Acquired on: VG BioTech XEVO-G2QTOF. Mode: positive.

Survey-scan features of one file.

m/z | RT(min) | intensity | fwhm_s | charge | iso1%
171.145 | 0.27 | 1.3e2 | 3 | - | -
241.886 | 0.28 | 1.3e2 | 2 | - | -
143.959 | 0.30 | 3.3e2 | 9 | - | -
184.980 | 0.30 | 1.5e2 | 2 | - | -
156.967 | 0.30 | 2.3e2 | 4 | - | -
171.990 | 0.31 | 1.6e2 | 6 | - | -
153.128 | 0.31 | 1.5e2 | 4 | - | -
142.955 | 0.31 | 1.3e2 | 4 | - | -
139.964 | 0.31 | 2.5e2 | 6 | - | -
140.995 | 0.31 | 1.7e2 | 6 | - | -
114.969 | 0.32 | 1.5e2 | 2 | - | -
130.006 | 0.32 | 1.4e2 | 4 | - | -
97.972 | 0.35 | 2.5e2 | 6 | - | -
97.968 | 0.36 | 2.8e2 | 6 | - | -
96.961 | 0.36 | 2.1e2 | 8 | - | -
208.942 | 0.36 | 1.5e2 | 1 | - | -
149.926 | 0.36 | 1.4e2 | 4 | - | -
139.962 | 0.37 | 2.8e2 | 2 | - | -
145.930 | 0.37 | 2.8e2 | 6 | - | -
146.937 | 0.37 | 1.7e2 | 7 | - | -
171.994 | 0.39 | 1.4e2 | 6 | - | -
159.965 | 0.39 | 3.0e2 | 3 | - | -
145.952 | 0.40 | 1.3e2 | 5 | - | -
161.969 | 0.41 | 1.4e2 | 5 | - | -
128.951 | 0.41 | 8.2e2 | 8 | - | -
107.950 | 0.41 | 3.2e2 | 1 | - | -
130.005 | 0.41 | 1.3e2 | 2 | - | -
182.962 | 0.42 | 1.7e2 | 2 | - | -
142.961 | 0.43 | 2.2e2 | 6 | - | -
97.965 | 0.43 | 1.9e2 | 3 | - | -
156.963 | 0.44 | 1.6e2 | 2 | - | -
130.009 | 0.44 | 1.3e2 | 2 | - | -
117.938 | 0.45 | 1.6e2 | 2 | - | -
154.964 | 0.45 | 1.4e2 | 5 | - | -
145.926 | 0.46 | 2.2e2 | 6 | - | -
143.958 | 0.46 | 4.5e2 | 5 | - | -
184.984 | 0.46 | 3.8e2 | 9 | - | -
139.969 | 0.46 | 1.6e2 | 3 | - | -
145.955 | 0.47 | 1.8e2 | 10 | - | -
159.966 | 0.47 | 3.9e2 | 8 | - | -
136.951 | 0.48 | 1.5e2 | 4 | - | -
149.929 | 0.50 | 1.9e2 | 3 | - | -
118.943 | 0.51 | 4.6e2 | 2 | - | -
171.991 | 0.51 | 1.4e2 | 7 | - | -
143.962 | 0.52 | 2.5e2 | 4 | - | -
158.005 | 0.52 | 2.0e2 | 2 | - | -
140.993 | 0.52 | 1.5e2 | 1 | - | -
142.959 | 0.53 | 2.9e2 | 5 | - | -
187.962 | 0.53 | 1.5e2 | 4 | - | -
147.932 | 0.55 | 2.0e2 | 1 | - | -
97.972 | 0.56 | 1.9e2 | 2 | - | -
96.963 | 0.56 | 1.8e2 | 2 | - | -
154.969 | 0.57 | 1.4e2 | 5 | - | -
223.062 | 0.57 | 1.5e2 | 3 | - | -
117.934 | 0.58 | 3.5e2 | 9 | - | -
184.987 | 0.58 | 2.4e2 | 5 | - | -
163.944 | 0.58 | 1.9e2 | 3 | - | -
182.987 | 0.60 | 3.6e2 | 8 | - | -
156.965 | 0.60 | 2.3e2 | 2 | - | -
158.002 | 0.61 | 2.8e2 | 8 | - | -
118.936 | 0.61 | 1.8e2 | 2 | - | -
133.947 | 0.61 | 1.3e2 | 1 | - | -
163.937 | 0.61 | 3.1e2 | 3 | - | -
96.963 | 0.61 | 1.6e2 | 2 | - | -
139.963 | 0.62 | 2.8e2 | 3 | - | -
184.984 | 0.63 | 3.5e2 | 3 | - | -
145.929 | 0.63 | 3.2e2 | 6 | - | -
159.969 | 0.63 | 2.7e2 | 5 | - | -
223.065 | 0.63 | 1.4e2 | 4 | - | -
136.954 | 0.63 | 1.3e2 | 4 | - | -
182.964 | 0.66 | 1.6e2 | 2 | - | -
149.934 | 0.66 | 1.5e2 | 4 | - | -
96.961 | 0.66 | 2.4e2 | 5 | - | -
117.930 | 0.66 | 1.3e2 | 5 | - | -
149.930 | 0.67 | 1.5e2 | 12 | - | -
156.966 | 0.67 | 1.3e2 | 2 | - | -
186.956 | 0.68 | 8.4e2 | 31 | 1 | 11
145.954 | 0.68 | 2.0e2 | 3 | - | -
97.970 | 0.68 | 1.7e2 | 2 | - | -
73.532 | 0.73 | 8.6e2 | 5 | - | -
82.013 | 0.73 | 8.1e2 | 3 | - | -
87.994 | 0.73 | 7.6e2 | 5 | - | -
88.991 | 0.73 | 7.2e2 | 5 | - | -
106.005 | 0.73 | 4.0e2 | 5 | - | -
160.992 | 0.73 | 3.9e2 | 3 | - | -
107.001 | 0.73 | 3.5e2 | 5 | - | -
82.539 | 0.73 | 3.5e2 | 5 | - | -
221.931 | 0.73 | 1.6e2 | 6 | - | -
161.128 | 0.81 | 6.3e2 | 5 | - | -
173.021 | 0.92 | 7.5e2 | 6 | - | -
97.028 | 0.92 | 6.0e2 | 7 | - | -
160.094 | 0.92 | 5.5e2 | 10 | - | -
166.085 | 0.92 | 4.0e2 | 7 | - | -
165.075 | 0.92 | 2.5e2 | 8 | - | -
87.044 | 0.92 | 2.4e2 | 11 | - | -
185.127 | 0.94 | 8.0e2 | 8 | - | -
396.038 | 0.94 | 7.9e2 | 8 | - | -
377.159 | 0.94 | 7.7e2 | 4 | - | -
163.060 | 0.94 | 7.2e2 | 8 | - | -
115.038 | 0.94 | 7.0e2 | 8 | - | -
275.991 | 0.94 | 6.9e2 | 10 | - | -
343.124 | 0.94 | 6.5e2 | 9 | - | -
130.123 | 0.94 | 6.0e2 | 5 | - | -
69.033 | 0.94 | 5.4e2 | 8 | - | -
121.028 | 0.94 | 4.9e2 | 4 | - | -
133.050 | 0.94 | 4.9e2 | 15 | - | -
83.049 | 0.94 | 3.9e2 | 6 | - | -
426.044 | 0.94 | 3.5e2 | 6 | - | -
194.075 | 0.94 | 3.3e2 | 4 | - | -
99.044 | 0.94 | 2.7e2 | 8 | - | -
384.090 | 0.94 | 2.1e2 | 11 | - | -
295.099 | 0.94 | 1.8e2 | 8 | - | -
150.077 | 0.97 | 8.6e2 | 7 | - | -
269.149 | 0.97 | 8.6e2 | 7 | - | -
147.064 | 0.97 | 8.1e2 | 10 | - | -
414.044 | 0.97 | 7.2e2 | 6 | - | -
307.089 | 0.97 | 5.6e2 | 8 | - | -
274.103 | 0.97 | 5.3e2 | 5 | - | -
411.162 | 0.97 | 5.3e2 | 4 | - | -
325.105 | 0.97 | 4.6e2 | 10 | - | -
128.070 | 0.97 | 3.7e2 | 12 | - | -
114.054 | 0.97 | 3.6e2 | 8 | - | -
248.104 | 0.97 | 3.0e2 | 8 | - | -
178.050 | 0.97 | 2.9e2 | 5 | - | -
578.105 | 0.97 | 2.8e2 | 7 | - | -
162.111 | 0.97 | 2.7e2 | 10 | - | -
146.046 | 0.97 | 2.5e2 | 15 | - | -
665.114 | 0.97 | 2.5e2 | 5 | - | -
175.064 | 0.97 | 2.4e2 | 6 | - | -
136.062 | 0.97 | 2.2e2 | 5 | - | -
216.088 | 0.97 | 2.0e2 | 10 | - | -
544.137 | 0.97 | 1.9e2 | 7 | - | -
83.034 | 0.97 | 1.6e2 | 10 | - | -
258.118 | 0.97 | 1.4e2 | 8 | - | -
143.079 | 0.97 | 1.3e2 | 14 | - | -
72.081 | 0.99 | 7.9e2 | 3 | - | -
277.032 | 1.00 | 7.3e2 | 10 | - | -
304.063 | 1.00 | 3.4e2 | 8 | - | -
186.997 | 1.00 | 2.0e2 | 11 | - | -
605.020 | 1.02 | 3.8e2 | 6 | - | -
206.106 | 1.02 | 3.1e2 | 7 | - | -
225.014 | 1.02 | 2.2e2 | 11 | - | -
486.036 | 1.02 | 2.1e2 | 9 | - | -
335.978 | 1.02 | 1.9e2 | 18 | - | -
161.044 | 1.06 | 3.4e2 | 10 | - | -
233.980 | 1.06 | 2.8e2 | 7 | - | -
332.562 | 1.06 | 2.0e2 | 7 | - | -
608.091 | 1.06 | 1.6e2 | 7 | - | -
405.010 | 1.07 | 7.8e2 | 16 | - | -
172.061 | 1.07 | 7.1e2 | 8 | - | -
664.111 | 1.07 | 3.4e2 | 3 | - | -
171.029 | 1.07 | 3.3e2 | 13 | - | -
113.964 | 1.07 | 2.9e2 | 13 | - | -
144.978 | 1.07 | 1.3e2 | 4 | - | -
207.048 | 1.08 | 3.1e2 | 6 | - | -
131.035 | 1.08 | 2.7e2 | 10 | - | -
347.139 | 1.08 | 2.5e2 | 4 | - | -
216.969 | 1.08 | 2.1e2 | 10 | - | -
96.961 | 1.08 | 1.8e2 | 3 | - | -
205.951 | 1.09 | 6.0e2 | 5 | - | -
143.033 | 1.09 | 5.7e2 | 23 | - | -
123.056 | 1.09 | 2.5e2 | 11 | - | -
349.956 | 1.09 | 2.2e2 | 16 | - | -
187.002 | 1.09 | 2.1e2 | 14 | - | -
263.098 | 1.09 | 1.8e2 | 4 | - | -
177.954 | 1.09 | 1.8e2 | 4 | - | -
174.037 | 1.09 | 1.4e2 | 8 | - | -
405.995 | 1.09 | 1.4e2 | 9 | - | -
277.935 | 1.11 | 4.4e2 | 6 | - | -
89.023 | 1.11 | 1.9e2 | 4 | - | -
393.981 | 1.11 | 1.6e2 | 7 | - | -
150.079 | 1.12 | 4.6e2 | 3 | - | -
101.024 | 1.12 | 2.5e2 | 15 | - | -
300.048 | 1.13 | 5.5e2 | 4 | - | -
128.034 | 1.13 | 2.6e2 | 11 | - | -
285.914 | 1.13 | 1.9e2 | 4 | - | -
217.955 | 1.13 | 1.6e2 | 4 | - | -
210.928 | 1.13 | 1.4e2 | 6 | - | -
141.958 | 1.13 | 4.2e2 | 22 | - | -
193.073 | 1.13 | 2.5e2 | 2 | - | -
145.046 | 1.13 | 1.6e2 | 3 | - | -
128.950 | 1.14 | 4.5e2 | 5 | - | -
120.068 | 1.14 | 2.3e2 | 7 | - | -
351.074 | 1.14 | 2.3e2 | 3 | - | -
265.011 | 1.14 | 1.3e2 | 6 | - | -
229.979 | 1.15 | 1.7e2 | 7 | - | -
146.080 | 1.18 | 5.7e2 | 7 | - | -
130.966 | 1.18 | 5.2e2 | 12 | - | -
230.994 | 1.18 | 2.2e2 | 3 | - | -
189.092 | 1.18 | 1.7e2 | 9 | - | -
72.080 | 1.19 | 4.2e2 | 6 | - | -
305.961 | 1.19 | 2.4e2 | 3 | - | -
379.174 | 1.19 | 1.6e2 | 6 | - | -
260.070 | 1.19 | 1.3e2 | 4 | - | -
131.031 | 1.20 | 2.2e2 | 6 | - | -
179.933 | 1.20 | 1.6e2 | 4 | - | -
158.961 | 1.22 | 5.2e2 | 10 | - | -
124.039 | 1.22 | 4.4e2 | 3 | - | -
136.058 | 1.22 | 1.6e2 | 5 | - | -
335.947 | 1.23 | 3.8e2 | 3 | - | -
